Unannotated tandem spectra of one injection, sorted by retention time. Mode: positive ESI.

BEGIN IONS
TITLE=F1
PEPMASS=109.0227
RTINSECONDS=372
86.0067 100
67.0549 19
56.9655 9
98.0137 9
77.0016 8
74.9983 6
56.0502 4
81.0704 4
END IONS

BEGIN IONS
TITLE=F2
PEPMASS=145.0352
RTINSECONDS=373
122.0193 100
145.0351 23
121.9663 17
97.0079 14
62.9297 8
78.9975 7
END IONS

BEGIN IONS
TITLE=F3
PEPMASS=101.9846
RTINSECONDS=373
56.9655 100
79.0183 55
88.0235 20
70.0131 15
END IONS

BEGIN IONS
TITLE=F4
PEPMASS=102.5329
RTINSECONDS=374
56.9655 100
79.0184 45
88.0235 18
70.0131 12
END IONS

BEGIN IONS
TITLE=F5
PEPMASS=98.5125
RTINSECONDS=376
56.9655 100
END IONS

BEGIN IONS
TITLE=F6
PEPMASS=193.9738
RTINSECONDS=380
135.0440 100
58.0658 27
107.0493 18
END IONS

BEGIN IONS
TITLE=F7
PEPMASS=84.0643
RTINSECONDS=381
56.0502 100
END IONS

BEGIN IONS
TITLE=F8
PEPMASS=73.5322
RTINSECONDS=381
56.0501 100
57.0342 32
71.4832 23
58.6309 12
69.3901 12
END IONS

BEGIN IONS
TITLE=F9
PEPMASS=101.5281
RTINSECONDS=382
56.9655 100
79.0183 45
88.0235 16
70.0131 15
59.0610 5
END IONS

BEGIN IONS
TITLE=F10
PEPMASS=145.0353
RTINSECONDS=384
122.0193 100
145.0351 23
121.9662 21
97.0079 14
62.9297 9
78.9975 6
END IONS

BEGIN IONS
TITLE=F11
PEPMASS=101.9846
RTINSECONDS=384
56.9655 100
79.0184 49
88.0235 26
70.0132 15
END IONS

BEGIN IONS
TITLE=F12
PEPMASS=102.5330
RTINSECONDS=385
56.9655 100
79.0184 51
88.0236 24
70.0132 15
END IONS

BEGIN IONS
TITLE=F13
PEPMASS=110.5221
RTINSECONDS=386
87.0044 100
88.0045 17
77.9991 13
88.0236 13
96.0096 12
56.9655 11
97.0098 11
60.0451 6
72.9376 6
99.0135 5
69.0454 5
90.9480 4
END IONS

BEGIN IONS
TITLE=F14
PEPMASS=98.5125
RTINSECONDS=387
56.9655 100
57.0455 6
END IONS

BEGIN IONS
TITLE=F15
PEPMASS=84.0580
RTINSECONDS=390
84.0559 100
56.0502 72
67.0545 3
END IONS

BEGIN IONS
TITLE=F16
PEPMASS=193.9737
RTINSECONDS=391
135.0440 100
58.0658 27
107.0493 18
END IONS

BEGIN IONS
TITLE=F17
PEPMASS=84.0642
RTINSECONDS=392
56.0502 100
72.9383 4
81.0145 4
END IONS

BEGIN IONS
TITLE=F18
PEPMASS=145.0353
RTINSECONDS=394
122.0193 100
121.9662 25
145.0350 24
62.9297 12
97.0079 11
78.9975 6
104.0089 4
60.9872 4
END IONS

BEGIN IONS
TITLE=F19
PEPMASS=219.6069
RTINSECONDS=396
56.9655 100
57.0705 55
176.0775 34
185.0819 34
208.0990 28
164.0773 14
175.1116 12
199.0936 11
194.0881 10
135.0383 6
105.0336 6
187.0934 6
155.0721 5
189.1636 4
119.0855 4
END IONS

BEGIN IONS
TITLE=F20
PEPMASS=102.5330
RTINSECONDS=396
56.9655 100
79.0183 38
88.0235 17
70.0131 11
END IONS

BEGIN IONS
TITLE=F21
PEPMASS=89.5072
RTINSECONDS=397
72.0814 100
61.0293 21
72.0450 13
END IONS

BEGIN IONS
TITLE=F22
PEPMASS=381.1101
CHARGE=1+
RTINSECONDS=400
171.0628 100
197.0105 36
118.0800 25
193.9471 24
115.9467 23
314.3497 23
126.8820 21
87.0527 21
END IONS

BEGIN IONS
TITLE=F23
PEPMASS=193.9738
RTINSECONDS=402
135.0439 100
58.0658 25
107.0493 17
END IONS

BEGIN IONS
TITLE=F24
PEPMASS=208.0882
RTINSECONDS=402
84.9601 100
143.9967 24
125.9862 18
102.9705 14
167.0126 9
END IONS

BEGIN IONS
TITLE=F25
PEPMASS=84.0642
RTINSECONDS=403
56.0502 100
END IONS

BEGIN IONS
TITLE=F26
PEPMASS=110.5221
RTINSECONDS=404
87.0045 100
88.0046 19
96.0096 12
88.0235 12
77.9992 11
97.0098 11
56.9656 10
99.0138 7
72.9377 7
69.0453 5
90.9481 5
60.0450 4
END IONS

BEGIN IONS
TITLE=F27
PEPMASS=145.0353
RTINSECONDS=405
122.0193 100
121.9662 35
145.0351 21
62.9297 17
97.0079 11
78.9975 5
103.9558 5
END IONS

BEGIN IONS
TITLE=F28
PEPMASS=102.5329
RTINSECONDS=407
56.9655 100
79.0183 38
88.0236 14
70.0129 10
END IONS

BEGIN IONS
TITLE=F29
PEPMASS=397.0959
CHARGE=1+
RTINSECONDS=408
91.0546 100
297.0640 22
253.0746 22
397.0950 19
56.9655 14
279.0536 13
271.0852 10
149.0488 7
197.0117 5
276.0902 5
302.0698 5
END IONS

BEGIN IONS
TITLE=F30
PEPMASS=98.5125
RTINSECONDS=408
56.9655 100
70.0577 9
57.0455 7
END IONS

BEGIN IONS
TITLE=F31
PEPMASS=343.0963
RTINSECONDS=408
297.0640 100
253.0743 79
56.9655 63
279.0536 55
149.0484 45
271.0848 34
302.0693 31
197.0120 29
105.0338 27
320.0805 23
163.0754 21
276.0894 21
131.0380 17
129.0224 12
235.0637 11
147.0325 10
172.0645 9
179.0012 9
181.0176 8
167.0588 8
215.0228 8
315.0748 7
261.0447 6
343.0962 6
294.1020 5
220.0276 5
163.0064 5
END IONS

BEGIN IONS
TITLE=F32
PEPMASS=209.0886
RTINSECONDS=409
84.9601 100
143.9966 19
102.9706 16
85.9635 12
125.9861 12
144.9999 10
70.9850 6
57.0705 6
END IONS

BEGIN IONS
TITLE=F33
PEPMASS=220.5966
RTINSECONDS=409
57.0706 100
56.9655 58
90.9771 45
197.0122 29
149.0486 18
130.0098 9
131.0378 9
179.0017 8
153.0256 8
215.0226 7
121.0044 7
174.9850 7
144.0204 5
186.0346 4
129.0224 4
END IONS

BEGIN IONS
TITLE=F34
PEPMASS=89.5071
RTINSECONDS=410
72.0814 100
61.0291 22
72.0450 9
86.8735 6
END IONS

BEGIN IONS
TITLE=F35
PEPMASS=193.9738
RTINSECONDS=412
135.0440 100
58.0658 29
107.0493 19
END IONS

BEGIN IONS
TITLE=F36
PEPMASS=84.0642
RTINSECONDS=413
56.0502 100
58.8890 5
END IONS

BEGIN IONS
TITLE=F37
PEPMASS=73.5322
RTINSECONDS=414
56.0502 100
71.4500 28
57.0342 20
50.0822 14
END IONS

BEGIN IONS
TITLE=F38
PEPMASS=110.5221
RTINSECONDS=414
87.0045 100
88.0046 20
77.9992 16
96.0096 11
97.0099 9
88.0235 9
56.9655 8
99.0137 6
72.9377 6
69.0452 5
60.0451 4
90.9481 4
END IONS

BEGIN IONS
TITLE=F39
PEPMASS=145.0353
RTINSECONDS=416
122.0193 100
121.9661 59
145.0350 27
62.9297 25
97.0080 13
103.9556 7
78.9976 5
84.9602 5
END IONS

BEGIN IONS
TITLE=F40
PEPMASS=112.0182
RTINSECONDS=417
89.0023 100
98.0074 67
77.0135 52
86.0184 14
112.0185 14
56.9656 14
68.0081 11
61.0404 9
100.0294 8
74.0659 7
61.0322 7
101.0114 6
71.0113 6
END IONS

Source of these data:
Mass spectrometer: Q Exactive Plus
Run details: setting: city: Norman; method: C18 reverse phase, positive mode, Q Exactive Plus; state: OK; extract: methanol/dichloromethane/ethyl acetate/acetonitrile 1:1:1:1; material: backyard soil
Dataset: Universtiy of Oklahoma USA soils 2019
Tags: soil, citizen science
